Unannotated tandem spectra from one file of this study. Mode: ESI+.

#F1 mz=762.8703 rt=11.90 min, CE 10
M/Z	INTENSITY
762.870	100
424.219	94
300.155	87
567.276	19
521.272	17
367.198	15
425.222	13
254.150	12
301.159	10
470.225	10
691.341	10
70.065	5
753.162	5
203.102	5
444.384	5
667.111	5
743.406	5
183.188	5
754.972	5
514.286	5
514.492	5
634.322	5

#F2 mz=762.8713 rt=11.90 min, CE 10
M/Z	INTENSITY
762.871	100
424.220	78
300.156	75
567.277	22
521.273	21
254.151	12
425.221	10
203.103	8
367.198	7
455.327	7
370.800	6
560.502	6
271.974	6
537.935	6
691.342	6
316.841	6
343.883	6
406.168	5
448.467	5
61.006	5
425.839	5
97.922	5

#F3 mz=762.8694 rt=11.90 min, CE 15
M/Z	INTENSITY
300.155	100
424.219	85
521.272	21
70.065	20
567.276	18
470.224	14
367.196	12
178.224	10
762.870	9
425.221	8
268.129	7
254.150	7
301.159	6
203.102	5
261.734	5
753.861	5
388.762	4
357.175	4
522.278	4
644.742	4
471.229	4
691.340	4

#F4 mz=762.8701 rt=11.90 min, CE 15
M/Z	INTENSITY
300.155	100
424.219	67
521.271	25
70.065	17
567.276	16
470.227	13
254.150	13
367.197	12
203.103	10
301.158	9
647.829	7
689.480	7
268.129	7
691.338	7
654.098	7
140.114	7
522.279	7
128.136	7
283.030	7
517.216	7
549.906	6
710.349	6

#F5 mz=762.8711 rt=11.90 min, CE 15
M/Z	INTENSITY
300.155	100
424.219	66
521.272	18
425.222	16
470.225	14
301.159	13
762.871	13
70.065	13
367.196	12
567.276	12
254.150	9
203.102	6
268.129	5
357.177	5
661.825	4
613.798	4
471.227	3
750.658	3
57.956	3
531.522	3
434.199	3
269.889	3

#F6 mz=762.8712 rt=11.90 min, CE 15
M/Z	INTENSITY
300.156	100
424.219	81
521.271	21
70.065	18
470.225	15
567.278	15
425.223	12
762.872	9
254.150	9
203.103	6
367.199	6
301.161	5
268.131	4
63.012	4
165.145	4
753.862	4
634.318	4
197.992	4
374.763	4
500.308	4
65.096	4
609.400	4

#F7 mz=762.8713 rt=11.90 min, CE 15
M/Z	INTENSITY
300.156	100
424.220	83
521.273	28
470.225	18
70.065	13
567.278	13
254.150	11
425.223	11
762.872	9
301.159	9
203.103	8
367.199	8
357.178	5
268.130	5
282.144	4
396.225	4
218.241	3
391.768	3
124.042	3
417.675	3
357.741	3
316.152	3

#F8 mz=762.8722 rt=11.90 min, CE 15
M/Z	INTENSITY
300.156	100
424.220	68
521.274	20
567.278	15
425.222	14
470.226	13
70.065	10
367.198	10
203.103	9
254.150	9
301.159	8
762.873	6
357.178	6
522.273	5
613.295	5
691.341	5
268.130	4
471.230	4
499.134	4
558.218	4
73.058	4
722.898	3

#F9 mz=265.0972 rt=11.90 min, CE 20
M/Z	INTENSITY
265.098	100
221.108	2

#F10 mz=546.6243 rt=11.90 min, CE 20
M/Z	INTENSITY
176.071	100
283.061	65
371.078	37
390.051	32
195.044	19
330.030	13
130.065	10
408.061	10
389.081	7
372.041	7
177.074	6
371.103	6
287.803	5
504.564	5
120.862	5
141.134	5
143.026	5
137.951	4
473.057	4
271.754	4
423.682	4
385.797	4

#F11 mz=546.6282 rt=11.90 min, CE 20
M/Z	INTENSITY
176.071	100
283.061	59
371.078	32
390.051	32
195.044	12
178.226	11
330.030	11
130.066	9
389.083	8
408.062	6
372.039	5
403.334	4
119.097	4
306.873	4
494.992	4
530.285	4
451.781	4
106.916	4
527.388	4
279.079	4
228.810	4
148.951	3

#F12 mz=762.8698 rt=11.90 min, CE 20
M/Z	INTENSITY
300.155	100
424.218	36
70.065	22
470.223	15
521.271	15
203.102	8
567.275	8
301.159	7
357.177	6
367.199	6
396.224	5
268.129	5
425.222	5
254.149	4
522.276	4
619.931	4
535.250	4
740.106	4
75.896	4
577.255	3
325.150	3
375.806	3

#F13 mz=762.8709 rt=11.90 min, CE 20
M/Z	INTENSITY
300.156	100
424.220	46
521.270	22
70.065	22
268.129	13
470.224	12
567.280	10
396.225	8
203.103	8
367.198	7
254.150	6
425.222	6
522.275	6
301.159	5
380.312	4
586.511	4
723.472	4
54.056	4
311.689	4
725.784	4
260.951	4
209.257	4

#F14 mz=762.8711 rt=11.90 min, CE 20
M/Z	INTENSITY
300.155	100
424.219	46
70.065	27
470.225	16
521.273	15
268.129	14
301.159	11
567.279	10
425.223	10
203.103	9
396.224	6
367.197	6
325.151	6
254.149	5
471.228	5
357.178	4
282.145	4
485.053	4
568.276	4
155.082	4
107.049	4
51.079	3

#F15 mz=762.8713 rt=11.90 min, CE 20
M/Z	INTENSITY
300.156	100
424.220	47
70.065	29
470.225	16
521.271	15
268.130	13
567.279	12
178.222	12
203.103	11
301.158	11
367.198	9
254.150	6
535.253	5
357.177	4
396.226	4
613.294	4
417.107	4
425.224	4
762.871	4
325.151	3
316.150	3
157.097	3

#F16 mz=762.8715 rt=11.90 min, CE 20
M/Z	INTENSITY
300.156	100
424.220	40
70.065	29
521.272	19
470.226	14
203.103	10
567.280	10
268.130	8
417.107	7
367.199	7
425.223	7
396.225	6
301.160	6
254.150	5
325.152	5
613.799	4
282.145	4
471.232	4
691.343	3
503.260	3
357.179	3
688.319	3

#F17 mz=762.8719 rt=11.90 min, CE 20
M/Z	INTENSITY
300.156	100
424.220	46
70.065	28
521.273	17
470.225	17
567.279	13
203.103	12
367.197	8
268.130	8
301.160	7
417.107	7
396.224	6
591.091	6
88.005	5
104.927	5
337.361	5
715.177	5
357.178	5
316.152	5
254.150	5
628.227	5
521.911	5

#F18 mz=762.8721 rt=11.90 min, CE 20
M/Z	INTENSITY
300.156	100
424.220	40
70.065	31
470.225	16
203.103	15
521.274	13
268.130	11
301.159	11
567.280	10
425.223	10
396.226	9
367.198	8
357.178	7
325.151	6
332.254	4
224.131	4
471.229	4
362.405	4
719.391	4
332.859	4
355.242	4
173.798	4

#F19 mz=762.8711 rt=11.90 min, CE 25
M/Z	INTENSITY
300.155	100
70.065	52
424.219	27
268.130	24
203.103	20
470.227	17
521.272	10
567.278	10
325.151	9
301.159	8
396.224	7
367.197	7
155.081	6
177.055	6
535.250	5
357.178	4
171.076	4
282.145	4
278.345	4
86.060	4
731.383	4
74.097	4

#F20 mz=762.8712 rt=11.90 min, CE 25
M/Z	INTENSITY
300.156	100
70.065	48
424.220	33
203.103	21
268.129	21
470.225	12
521.273	11
301.159	10
567.280	9
367.199	8
254.151	6
417.108	6
535.253	6
178.224	6
396.224	5
316.151	5
327.168	5
282.145	5
230.055	4
325.150	4
410.796	4
155.082	4

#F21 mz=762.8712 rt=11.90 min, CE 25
M/Z	INTENSITY
300.156	100
70.065	51
424.220	32
203.103	28
470.224	19
268.130	19
367.198	10
567.277	10
301.159	9
396.225	9
535.250	5
521.271	5
528.265	5
417.108	5
316.151	5
254.150	5
234.888	5
98.029	5
154.135	5
127.087	5
171.077	5
566.747	4

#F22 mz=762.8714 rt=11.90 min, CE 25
M/Z	INTENSITY
300.156	100
70.065	52
424.219	26
268.130	19
203.103	18
470.225	12
567.279	10
521.273	8
325.151	7
367.197	7
301.159	5
396.223	4
171.076	4
254.150	4
155.082	4
535.254	4
282.146	4
357.178	4
245.037	4
736.610	4
127.087	3
508.793	3

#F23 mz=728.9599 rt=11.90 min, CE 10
M/Z	INTENSITY
274.093	100
292.103	44
275.096	11
631.928	8
632.265	7
178.227	6
728.961	5
167.034	5
256.082	5
204.087	4
229.118	4
632.597	4
293.107	3
493.195	3
481.213	3
491.385	3
517.881	3
639.357	3
618.094	2
232.082	2
526.884	2
266.829	2

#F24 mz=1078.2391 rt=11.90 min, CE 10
M/Z	INTENSITY
189.087	100
357.256	6
190.090	6
174.103	6
657.357	6
411.344	6
907.662	5
558.258	5
157.932	5
991.388	5
51.936	5
319.759	5
598.941	5
202.027	5
793.901	5
803.792	4
818.854	4
702.027	4
925.484	4
459.964	3
196.850	3
222.918	3

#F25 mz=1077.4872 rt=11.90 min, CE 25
M/Z	INTENSITY
189.087	100
86.060	14
190.091	6
260.125	4
258.108	2
278.952	2
468.533	2
491.295	2
983.226	2
244.167	2
508.103	2
512.862	2
64.065	2
876.771	2

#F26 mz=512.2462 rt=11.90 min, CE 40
M/Z	INTENSITY
114.066	100
178.227	4
130.065	3
177.055	2

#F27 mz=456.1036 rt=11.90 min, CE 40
M/Z	INTENSITY
398.099	100
266.056	69
354.108	64
222.029	62
340.093	61
310.082	59
252.040	51
296.066	47
178.003	40
196.014	39
208.014	29
456.105	19
278.056	17
133.977	16
151.988	11
181.998	9
163.988	8
354.073	7
266.021	7
207.016	7
412.115	6
310.047	6

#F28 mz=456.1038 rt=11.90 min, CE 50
M/Z	INTENSITY
252.040	100
222.030	93
266.056	84
208.014	78
178.004	66
196.014	62
133.977	58
340.093	53
296.066	52
310.082	42
181.999	35
151.988	34
163.988	33
135.957	22
205.998	18
179.983	18
354.108	17
137.972	14
134.959	14
278.056	13
398.099	12
162.990	12

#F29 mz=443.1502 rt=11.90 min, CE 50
M/Z	INTENSITY
385.145	100
443.150	5
345.152	4
283.113	3
195.060	3
239.087	2
317.157	2

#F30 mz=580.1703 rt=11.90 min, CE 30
M/Z	INTENSITY
259.085	100
241.074	72
404.138	19
336.039	7
260.088	7
308.044	6
290.033	6
242.077	5
318.028	4
277.095	3
405.141	3
282.101	2

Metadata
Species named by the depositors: Homo sapiens
Data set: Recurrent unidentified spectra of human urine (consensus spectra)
